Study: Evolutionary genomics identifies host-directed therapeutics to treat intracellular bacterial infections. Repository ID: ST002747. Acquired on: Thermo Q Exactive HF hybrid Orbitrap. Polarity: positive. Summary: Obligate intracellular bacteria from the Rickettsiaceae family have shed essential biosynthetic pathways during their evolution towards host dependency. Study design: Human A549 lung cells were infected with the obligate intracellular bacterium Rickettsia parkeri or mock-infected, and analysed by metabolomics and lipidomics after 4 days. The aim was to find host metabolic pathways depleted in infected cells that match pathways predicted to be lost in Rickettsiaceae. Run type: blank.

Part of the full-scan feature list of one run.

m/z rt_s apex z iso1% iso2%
341.266 120 1.6e5 - - -
297.240 120 1.5e5 - - -
385.292 120 1.3e5 - - -
319.299 120 9.9e4 - - -
275.258 120 8.7e4 - - -
263.157 120 7.4e4 - - -
319.284 120 3.8e5 1 20 -
399.394 120 3.7e5 1 28 -
336.311 120 3.7e5 1 17 -
427.426 120 1.4e5 1 23 -
392.292 120 9.9e4 - - -
441.441 120 3.1e5 1 29 -
455.457 120 2.9e5 1 36 -
398.374 120 1.9e5 1 27 16
413.410 120 7.0e4 - - -
842.087 121 8.3e4 1 21 -
638.430 121 7.3e4 - - -
301.793 121 7.0e4 - - -
385.379 121 1.9e5 - - -
412.390 121 1.7e5 - - -
847.043 121 6.5e4 - - -
220.935 121 8.7e4 - - -
370.331 121 8.5e4 - - -
297.326 123 9.0e4 - - -
415.389 123 1.3e5 - - -
392.313 123 3.3e5 - - -
471.452 124 1.2e5 1 40 -
401.374 124 8.9e4 - - -
457.436 124 1.2e5 1 34 -
393.317 124 7.6e4 - - -
262.178 125 1.1e5 - - -
463.131 125 8.4e4 1 46 25
233.078 127 1.2e5 - - -
398.383 127 6.6e4 - - -
390.276 127 8.7e4 - - -
397.379 128 2.3e5 - - -
396.358 128 2.0e5 1 28 -
454.445 128 1.8e5 1 20 -
335.294 128 1.3e5 1 28 -
383.363 128 1.0e5 1 28 -
425.410 128 1.1e5 - - -
387.011 128 2.2e5 1 16 51
380.277 128 7.8e4 - - -
351.099 129 7.3e4 - - -
856.102 132 7.3e4 - - -
380.277 134 1.0e5 - - -
300.290 135 7.8e4 - - -
377.326 136 1.5e5 - - -
487.360 136 7.9e4 - - -
311.255 137 1.2e5 - - -
443.334 137 1.3e5 - - -
439.382 138 2.5e5 - - -
466.374 138 8.6e4 - - -
309.326 138 1.5e5 1 21 -
399.308 138 1.3e5 - - -
422.347 138 6.6e4 - - -
333.300 139 7.2e4 - - -
381.336 139 1.1e5 1 30 -
482.457 139 6.8e4 1 40 -
403.318 139 6.7e4 1 31 -
350.326 139 2.4e5 - - -
468.441 139 9.1e4 1 30 -
666.434 140 2.5e5 1 49 -
353.325 140 7.1e4 - - -
314.284 141 1.0e5 - - -
380.277 145 9.7e4 - - -
407.256 145 3.9e5 1 21 -
352.321 145 3.3e5 - - -
447.248 145 3.3e5 1 26 -
512.371 145 3.1e5 1 29 -
526.387 145 2.6e5 1 40 -
374.303 145 2.1e5 - - -
425.266 145 2.0e5 1 31 -
470.324 145 1.2e5 1 26 -
439.426 145 8.1e4 - - -
483.319 145 7.6e4 - - -
453.441 145 7.1e4 - - -
299.258 145 1.4e5 1 21 -
461.359 145 1.2e5 1 23 -
448.363 145 1.2e5 1 24 -
410.374 145 1.0e5 - - -
456.309 145 1.0e5 1 29 -
434.348 145 9.0e4 - - -
403.305 145 7.7e4 - - -
504.426 145 6.9e4 - - -
490.410 146 1.4e5 1 31 -
447.343 146 7.8e4 1 24 -
333.300 146 9.6e4 - - -
390.313 147 9.7e4 1 32 33
256.263 147 7.2e4 - - -
336.326 148 1.1e5 1 25 -
386.382 149 1.4e5 - - -
376.318 150 2.1e5 - - -
355.340 150 7.4e4 - - -
455.457 150 6.9e4 1 31 -
312.362 153 4.2e5 1 28 -
354.336 153 2.9e5 - - -
374.303 153 1.1e5 1 27 -
441.441 153 9.0e4 - - -
412.390 153 6.7e4 - - -
352.321 153 1.4e5 1 25 -
270.315 155 2.5e5 - - -
696.382 157 8.3e4 - - -
681.343 157 1.5e5 - - -
710.395 157 1.8e5 1 41 -
697.361 157 1.1e5 1 41 -
659.287 158 2.9e5 1 48 8
695.359 158 1.2e5 - - -
700.314 158 8.4e4 - - -
384.347 158 2.5e5 - - -
884.134 160 1.2e5 1 29 -
889.089 160 9.4e4 1 30 -
377.229 161 1.5e5 1 24 -
464.334 161 8.4e4 - - -
804.604 162 1.1e5 1 54 -
461.360 162 1.1e5 1 40 -
395.363 163 6.7e4 - - -
760.578 163 1.6e5 1 41 12
674.463 163 7.7e4 1 48 -
398.374 163 3.1e5 1 29 -
428.373 163 9.0e4 - - -
427.426 163 1.8e5 1 42 -
392.292 163 1.3e5 - - -
413.410 164 1.0e5 1 22 -
385.379 164 2.3e5 - - -
319.299 164 1.2e5 1 26 -
352.321 164 1.6e5 1 26 -
374.303 164 1.5e5 1 27 -
369.297 165 1.0e5 - - -
404.350 165 6.6e4 - - -
716.552 165 2.2e5 1 47 -
400.379 165 1.4e5 1 27 -
325.271 165 9.7e4 - - -
364.357 165 7.3e4 - - -
672.526 166 3.5e5 1 40 9
433.365 166 8.7e4 1 35 -
393.373 166 6.5e4 - - -
311.294 168 9.2e4 - - -
301.793 169 6.9e4 - - -
501.376 170 7.0e4 - - -
386.363 171 1.4e5 1 33 -
380.352 171 7.7e4 - - -
435.368 172 9.1e4 - - -
457.350 172 1.6e5 1 25 -
391.342 173 2.2e5 1 24 -
413.324 173 1.8e5 1 19 -
478.447 173 9.6e4 1 34 -
364.342 174 3.6e5 1 19 -
347.315 174 1.9e5 1 32 -
386.326 174 1.2e5 1 20 -
325.357 174 2.9e5 1 24 -
398.363 174 2.1e5 1 31 -
369.297 174 1.4e5 1 21 -
903.104 174 1.2e5 1 21 -
449.360 175 2.0e5 1 31 -
898.149 175 1.3e5 1 27 -
415.042 175 1.1e5 - - -
325.271 175 6.8e4 - - -
417.040 175 7.5e4 - - -
444.405 175 1.1e5 - - -
256.227 176 8.2e4 - - -
475.374 177 6.6e4 - - -
371.101 177 1.2e5 - - -
269.211 177 7.6e4 - - -
244.191 178 4.0e5 1 19 -
266.172 178 3.3e5 - - -
336.326 178 9.1e4 - - -
538.468 178 9.1e4 - - -
793.627 178 8.7e4 - - -
386.326 178 7.4e4 - - -
507.401 178 6.8e4 - - -
271.227 178 4.2e5 1 14 -
270.243 178 2.0e5 - - -
362.303 178 2.0e5 - - -
406.293 178 1.6e5 - - -
368.316 178 1.6e5 - - -
221.175 178 1.0e5 - - -
229.180 178 6.7e4 - - -
557.445 178 9.8e4 - - -
301.794 178 9.5e4 - - -
627.251 180 1.5e5 1 23 -
372.347 181 7.0e4 - - -
532.385 182 9.2e4 1 31 -
468.369 182 9.0e4 - - -
588.447 182 2.7e5 1 30 -
602.463 182 2.0e5 1 46 -
818.620 182 1.0e5 1 55 -
546.401 182 9.9e4 1 48 -
381.299 182 6.5e4 - - -
559.396 183 2.6e5 1 32 -
545.381 183 7.4e4 - - -
256.227 183 7.2e4 - - -
582.457 183 8.0e4 - - -
388.394 183 1.8e5 1 28 -
774.594 183 1.7e5 1 41 -
301.791 184 7.0e4 - - -
912.165 184 2.5e5 1 22 -
917.120 184 2.1e5 1 27 -
627.251 184 1.7e5 1 30 -
953.192 184 9.1e4 - - -
